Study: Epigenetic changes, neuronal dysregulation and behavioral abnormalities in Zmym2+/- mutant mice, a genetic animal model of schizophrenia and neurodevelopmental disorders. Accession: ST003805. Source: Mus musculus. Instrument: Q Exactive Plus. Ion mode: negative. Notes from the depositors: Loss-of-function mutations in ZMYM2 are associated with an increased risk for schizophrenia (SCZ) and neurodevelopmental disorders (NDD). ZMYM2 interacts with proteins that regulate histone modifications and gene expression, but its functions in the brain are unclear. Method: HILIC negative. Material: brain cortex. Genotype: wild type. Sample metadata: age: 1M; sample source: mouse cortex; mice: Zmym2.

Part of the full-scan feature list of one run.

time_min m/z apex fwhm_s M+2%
11.03 96.970 1.9e5 4 -
11.03 172.950 1.8e5 12 -
11.03 122.976 4.4e5 4 -
11.03 78.959 2.4e5 3 -
11.06 136.937 3.2e5 3 -
11.07 96.970 1.9e5 2 -
11.08 78.959 2.1e5 2 -
11.10 156.944 1.3e6 4 -
11.10 136.937 2.5e5 3 -
11.11 89.024 1.3e6 5 -
11.13 122.976 4.5e5 12 -
11.13 329.031 1.5e5 6 -
11.14 96.960 3.3e5 39 -
11.14 120.022 2.1e5 6 -
11.14 96.970 2.1e5 3 -
11.14 172.966 1.9e5 20 -
11.14 172.951 2.1e5 4 -
11.14 154.941 1.5e5 6 -
11.15 76.970 1.4e6 3 -
11.15 89.024 1.3e6 2 -
11.16 96.970 2.0e5 2 -
11.18 130.087 1.6e5 6 -
11.18 89.024 1.2e6 2 -
11.18 73.030 2.3e5 13 -
11.19 94.981 1.3e6 2 -
11.19 96.970 1.9e5 3 -
11.19 96.977 1.4e5 1 -
11.19 78.959 2.4e5 7 -
11.19 172.951 1.8e5 6 -
11.21 76.970 1.3e6 2 -
11.22 505.989 1.7e5 6 -
11.22 172.951 1.8e5 6 -
11.23 136.937 3.4e5 9 -
11.24 89.024 1.4e6 2 -
11.25 78.959 2.3e5 2 -
11.27 96.970 2.0e5 6 -
11.27 172.951 1.9e5 5 -
11.30 172.950 2.0e5 8 -
11.31 94.981 1.5e6 5 -
11.31 76.970 1.4e6 2 -
11.31 78.959 2.2e5 4 -
11.31 96.977 1.5e5 2 -
11.32 136.937 2.8e5 5 -
11.32 172.966 1.8e5 14 -
11.33 89.024 1.3e6 7 -
11.33 122.976 4.1e5 1 -
11.34 96.970 1.7e5 2 -
11.35 130.087 1.6e5 11 -
11.36 122.976 3.7e5 1 -
11.36 136.937 2.6e5 2 -
11.36 76.970 1.2e6 4 -
11.37 96.970 1.7e5 1 -
11.37 89.024 1.2e6 2 -
11.38 122.976 3.8e5 1 -
11.38 136.937 2.5e5 2 -
11.38 172.964 2.0e5 2 -
11.38 154.954 1.3e5 3 -
11.38 78.959 2.2e5 6 -
11.40 122.976 3.3e5 3 -
11.40 94.981 1.4e6 3 -
11.41 76.970 1.4e6 3 -
11.43 136.937 2.2e5 2 -
11.43 89.024 1.3e6 3 -
11.44 122.976 3.6e5 2 -
11.44 172.951 1.9e5 11 -
11.47 122.976 3.2e5 1 -
11.47 94.981 1.5e6 3 -
11.47 76.970 1.4e6 3 -
11.47 172.951 1.7e5 12 -
11.48 73.030 2.1e5 10 -
11.49 89.024 1.1e6 2 -
11.49 154.942 1.5e5 5 -
11.49 172.952 1.9e5 3 -
11.50 140.986 2.6e5 64 -
11.50 78.959 2.1e5 6 -
11.50 76.970 1.2e6 1 -
11.51 122.976 4.2e5 4 -
11.51 73.030 1.9e5 1 -
11.51 96.970 1.8e5 6 -
11.51 94.981 1.4e6 1 -
11.51 76.970 1.3e6 2 -
11.53 73.030 2.0e5 2 -
11.54 89.024 1.3e6 3 -
11.55 76.970 1.3e6 2 -
11.56 73.030 1.9e5 3 -
11.58 76.970 1.3e6 3 -
11.58 89.024 1.2e6 2 -
11.59 122.976 3.9e5 4 -
11.59 96.960 3.2e5 4 -
11.59 78.959 1.9e5 4 -
11.60 73.029 1.9e5 1 -
11.61 258.921 3.8e5 207 -
11.61 130.087 1.5e5 17 -
11.62 89.024 1.3e6 5 -
11.63 172.951 1.9e5 9 -
11.63 336.899 1.3e6 152 13
11.63 396.866 4.8e5 120 -
11.63 122.976 3.9e5 4 -
11.63 96.960 3.9e5 7 -
11.63 335.903 3.3e5 144 -
11.63 136.937 3.0e5 9 -
11.63 140.986 2.7e5 15 -
11.63 172.964 2.1e5 2 -
11.63 96.970 2.0e5 1 -
11.63 235.921 1.6e5 210 -
11.63 395.870 1.3e5 35 -
11.64 76.970 1.5e6 2 -
11.64 94.981 1.5e6 3 -
11.65 73.030 2.3e5 3 -
11.65 172.951 1.8e5 8 -
11.65 96.970 1.7e5 1 -
11.65 78.959 2.2e5 2 -
11.66 76.970 1.3e6 5 -
11.68 474.843 2.5e5 130 -
11.68 73.029 2.2e5 2 -
11.69 122.976 4.2e5 4 -
11.70 78.959 2.0e5 3 -
11.70 73.029 1.9e5 1 -
11.71 96.970 1.9e5 5 -
11.74 73.030 1.9e5 4 -
11.74 154.954 1.3e5 10 -
11.75 76.970 1.2e6 1 -
11.76 122.976 3.5e5 2 -
11.76 96.970 1.7e5 3 -
11.76 78.959 1.9e5 4 -
11.76 76.970 1.4e6 3 -
11.77 94.981 1.4e6 4 -
11.77 172.950 1.9e5 7 -
11.77 89.024 1.2e6 1 -
11.78 172.966 2.0e5 21 -
11.79 89.024 1.3e6 1 -
11.80 140.986 2.4e5 4 -
11.80 94.981 1.3e6 1 -
11.82 136.937 2.7e5 13 -
11.82 96.970 1.7e5 3 -
11.83 94.981 1.5e6 4 -
11.83 76.970 1.3e6 1 -
11.84 89.024 1.2e6 5 -
11.84 172.966 1.7e5 6 -
11.86 122.976 3.6e5 3 -
11.86 154.941 1.6e5 10 -
11.86 154.942 1.5e5 2 -
11.86 96.960 3.6e5 7 -
11.86 78.959 2.1e5 4 -
11.87 130.087 1.5e5 12 -
11.88 89.024 1.2e6 1 -
11.88 414.822 2.2e5 147 -
11.88 136.937 2.5e5 2 -
11.88 73.029 2.0e5 2 -
11.89 76.970 1.4e6 4 -
11.90 122.976 3.9e5 6 -
11.90 78.959 1.9e5 3 -
11.90 172.966 1.9e5 8 -
11.90 73.030 1.8e5 1 -
11.90 89.024 1.2e6 1 -
11.92 89.024 1.2e6 1 -
11.93 96.970 1.8e5 9 -
11.94 89.024 1.1e6 1 -
11.94 76.970 1.2e6 2 -
11.95 94.981 1.5e6 3 -
11.95 96.960 3.2e5 4 -
11.95 172.950 2.1e5 11 -
11.96 73.030 1.9e5 5 -
11.97 89.024 1.3e6 3 -
11.97 96.960 3.1e5 2 -
11.97 172.950 1.8e5 4 -
11.98 94.981 1.5e6 6 -
11.99 76.970 1.3e6 3 -
11.99 136.937 2.8e5 9 -
11.99 78.959 2.0e5 20 -
11.99 73.029 1.8e5 1 -
12.01 172.952 1.6e5 4 -
12.01 96.970 1.6e5 2 -
12.03 88.988 3.8e5 56 -
12.03 89.024 1.3e6 6 -
12.04 122.976 3.2e5 2 -
12.04 73.030 2.1e5 4 -
12.05 154.954 1.3e5 5 -
12.06 136.937 2.4e5 2 -
12.08 73.029 2.0e5 2 -
12.08 172.964 1.9e5 3 -
12.08 96.960 3.3e5 13 -
12.08 96.970 1.9e5 6 -
12.09 88.988 3.9e5 7 -
12.10 89.024 1.1e6 2 -
12.11 94.981 1.5e6 3 -
12.11 73.029 1.8e5 1 -
12.11 154.941 1.4e5 5 -
12.12 76.970 1.5e6 6 -
12.13 172.950 2.0e5 11 -
12.13 73.029 1.8e5 1 -
12.13 172.952 1.8e5 3 -
12.13 140.986 2.6e5 29 -
12.14 136.937 2.7e5 5 -
12.14 172.966 2.0e5 13 -
12.15 122.976 3.7e5 2 -
12.16 130.087 1.6e5 18 -
12.17 89.024 1.3e6 3 -
12.18 172.952 1.7e5 2 -
12.18 96.970 1.6e5 3 -
12.19 76.970 1.3e6 2 -
12.20 94.981 1.4e6 2 -
12.21 122.976 3.2e5 4 -
12.21 73.029 1.8e5 2 -
12.23 96.970 1.5e5 5 -
12.24 76.970 1.3e6 4 -
12.25 94.981 1.4e6 5 -
12.26 172.950 1.7e5 4 -
12.26 122.976 3.3e5 2 -
12.26 73.029 1.9e5 7 -
12.30 89.024 1.2e6 1 -
12.30 136.937 2.7e5 9 -
12.31 154.941 1.4e5 9 -
12.31 122.976 3.2e5 2 -
12.32 172.951 1.7e5 6 -
12.32 154.941 1.4e5 4 -
12.32 136.937 2.6e5 3 -
12.33 140.986 2.5e5 4 -
12.33 78.959 1.8e5 7 -
12.33 154.954 1.2e5 3 -
12.33 122.976 3.6e5 7 -
12.34 89.024 1.3e6 2 -
12.35 94.981 1.4e6 4 -
12.36 76.970 1.2e6 3 -
12.36 172.951 2.1e5 7 -
12.36 154.941 1.6e5 6 -
12.37 96.970 1.7e5 6 -
12.39 130.087 1.6e5 33 -
12.40 94.981 1.4e6 2 -
12.40 76.970 1.3e6 2 -
12.40 172.951 1.9e5 8 -
12.42 76.970 1.2e6 2 -
12.42 156.944 1.4e6 27 -
12.42 96.960 3.3e5 16 -
12.42 96.970 1.9e5 2 -
12.43 73.030 1.9e5 5 -
12.45 76.970 1.3e6 4 -
12.45 136.937 2.8e5 7 -
12.45 154.954 1.4e5 3 -
12.47 89.024 1.2e6 3 -
12.48 122.976 3.7e5 3 -
12.48 292.946 2.0e5 209 -
12.48 78.959 2.0e5 9 -
12.48 172.950 1.9e5 5 -
12.50 73.029 1.8e5 1 -
12.51 89.024 1.2e6 3 -
12.52 96.960 3.1e5 2 -
12.53 76.970 1.5e6 2 -
12.53 73.029 1.8e5 2 -
12.55 122.976 3.5e5 4 -
12.55 172.950 1.8e5 5 -
12.57 89.024 1.3e6 4 -
12.58 96.960 3.4e5 35 -
12.58 122.976 3.3e5 3 -
12.58 78.959 2.0e5 6 -
12.59 172.952 1.9e5 3 -
12.59 89.024 1.2e6 1 -
12.60 76.970 1.1e6 2 -
12.61 96.970 1.6e5 7 -
12.61 156.944 1.4e6 6 -
12.61 172.966 2.1e5 46 -
12.63 122.976 3.4e5 2 -
12.63 172.950 1.8e5 6 -
12.64 78.959 1.7e5 1 -
12.65 76.970 1.4e6 4 -
12.65 136.937 2.8e5 13 -
12.67 89.024 1.3e6 6 -
12.67 78.959 1.8e5 16 -
12.70 136.937 2.4e5 1 -
12.70 76.970 1.2e6 4 -
12.70 172.950 1.8e5 9 -
12.70 96.970 1.5e5 2 -
12.72 122.976 3.1e5 2 -
12.72 96.970 1.7e5 2 -
12.73 73.029 1.9e5 6 -
12.74 89.024 1.2e6 3 -
12.74 156.944 1.3e6 6 -
12.75 94.981 1.4e6 11 -
12.79 76.970 1.4e6 4 -
12.80 122.976 3.4e5 3 -
12.81 89.024 1.1e6 3 -
12.82 172.950 2.0e5 9 -
12.82 76.970 1.2e6 1 -
12.82 89.024 1.0e6 1 -
12.83 172.952 1.8e5 7 -
12.83 96.970 1.7e5 2 -
12.84 154.942 1.4e5 7 -
12.84 94.981 1.4e6 4 -
12.86 154.942 1.5e5 4 -
12.86 76.970 1.4e6 6 -
12.86 312.899 1.8e5 192 -
12.87 154.954 1.2e5 5 -
12.87 73.030 1.7e5 2 -
12.88 94.981 1.4e6 3 -
12.88 89.024 1.1e6 4 -
12.91 122.976 3.4e5 2 -
12.91 94.981 1.3e6 2 -
12.92 89.024 1.3e6 3 -
12.93 73.029 1.9e5 6 -
12.93 122.976 3.5e5 2 -
12.93 140.986 2.8e5 34 -
12.94 172.951 2.1e5 4 -
12.95 78.959 1.9e5 7 -
12.96 94.981 1.4e6 2 -
12.96 89.024 1.2e6 1 -
12.96 122.976 3.6e5 2 -
12.96 156.944 1.5e6 13 -
12.96 136.937 3.0e5 19 -
12.99 172.951 1.9e5 5 -
12.99 94.981 1.5e6 6 -
12.99 156.944 1.4e6 12 -
12.99 73.029 1.8e5 1 -
12.99 130.087 1.4e5 11 -
13.00 122.976 3.4e5 2 -
13.00 172.966 1.9e5 8 -
13.00 96.970 1.7e5 12 -
13.02 88.988 4.1e5 76 -
13.03 73.029 2.0e5 4 -
13.03 172.951 1.9e5 5 -
13.03 154.941 1.6e5 3 -
13.03 76.970 1.4e6 2 -
13.05 122.976 3.5e5 3 -
13.06 76.970 1.4e6 3 -
13.07 89.025 9.2e5 2 -
13.08 172.966 1.9e5 6 -
13.08 78.959 1.6e5 3 -
13.08 73.029 1.9e5 2 -
13.10 76.970 1.4e6 2 -
13.11 73.029 1.6e5 1 -
13.12 89.024 1.3e6 4 -
13.13 130.087 1.6e5 34 -
13.13 96.960 3.3e5 3 -
13.13 274.881 3.1e5 195 -
13.13 172.966 2.2e5 11 -
13.13 73.029 2.0e5 5 -
13.14 96.970 1.7e5 7 -
13.14 89.024 9.4e5 1 -
13.14 136.937 3.0e5 13 -
13.15 172.950 2.0e5 9 -
13.16 89.024 1.3e6 2 -
13.17 76.970 1.4e6 3 -
13.17 172.950 2.1e5 9 -
13.17 122.976 3.7e5 5 -
13.17 140.986 2.7e5 14 -
13.19 371.869 5.8e5 186 -
13.19 432.833 1.6e5 69 -
13.20 372.866 3.9e5 182 -
13.20 431.836 2.0e5 147 -
13.20 551.769 1.4e5 55 -
13.21 89.024 1.2e6 2 -
13.22 156.944 1.4e6 4 -
13.23 94.981 1.5e6 7 -
13.24 76.970 1.4e6 5 -
13.24 96.970 1.7e5 5 -
13.24 89.024 1.2e6 2 -
13.28 73.029 1.9e5 9 -
13.28 122.976 3.7e5 3 -
13.28 136.937 2.9e5 6 -
13.28 172.951 2.1e5 3 -
13.28 78.959 1.9e5 14 -
13.30 94.981 1.5e6 2 -
13.30 89.024 1.2e6 3 -
13.31 154.941 1.5e5 8 -
13.32 172.950 2.0e5 7 -
13.33 96.970 1.7e5 4 -
13.34 172.964 1.6e5 2 -
13.35 122.976 3.5e5 2 -
13.35 295.888 1.8e5 147 -
13.35 78.959 1.7e5 10 -
13.35 96.960 3.3e5 13 -
13.36 94.981 1.5e6 4 -
13.36 76.970 1.4e6 3 -
13.37 122.976 3.4e5 2 -
13.37 96.970 1.6e5 3 -
13.37 154.954 1.4e5 6 -
13.38 89.024 1.2e6 5 -
13.38 156.944 1.4e6 12 -
13.38 73.030 1.8e5 2 -
13.39 76.970 1.5e6 1 -
13.39 94.981 1.5e6 2 -
13.39 122.976 3.4e5 3 -
13.39 172.951 2.1e5 3 -
13.41 89.024 1.1e6 2 -
13.42 89.024 1.1e6 1 -
13.44 94.981 1.5e6 3 -
13.44 73.029 2.0e5 2 -
13.45 89.024 1.1e6 2 -
13.46 430.836 6.4e5 150 -
13.46 122.976 4.0e5 2 -
13.46 353.858 3.1e5 153 -
13.46 509.813 1.8e5 50 -
13.46 510.810 1.4e5 89 -
13.47 89.024 1.3e6 1 -
13.48 352.859 1.2e6 161 -
13.48 88.988 4.1e5 17 -
13.48 136.937 3.7e5 7 -
13.48 490.803 3.3e5 145 -
13.48 140.986 2.9e5 38 -
13.48 73.030 2.1e5 4 -
13.48 172.951 2.0e5 14 -
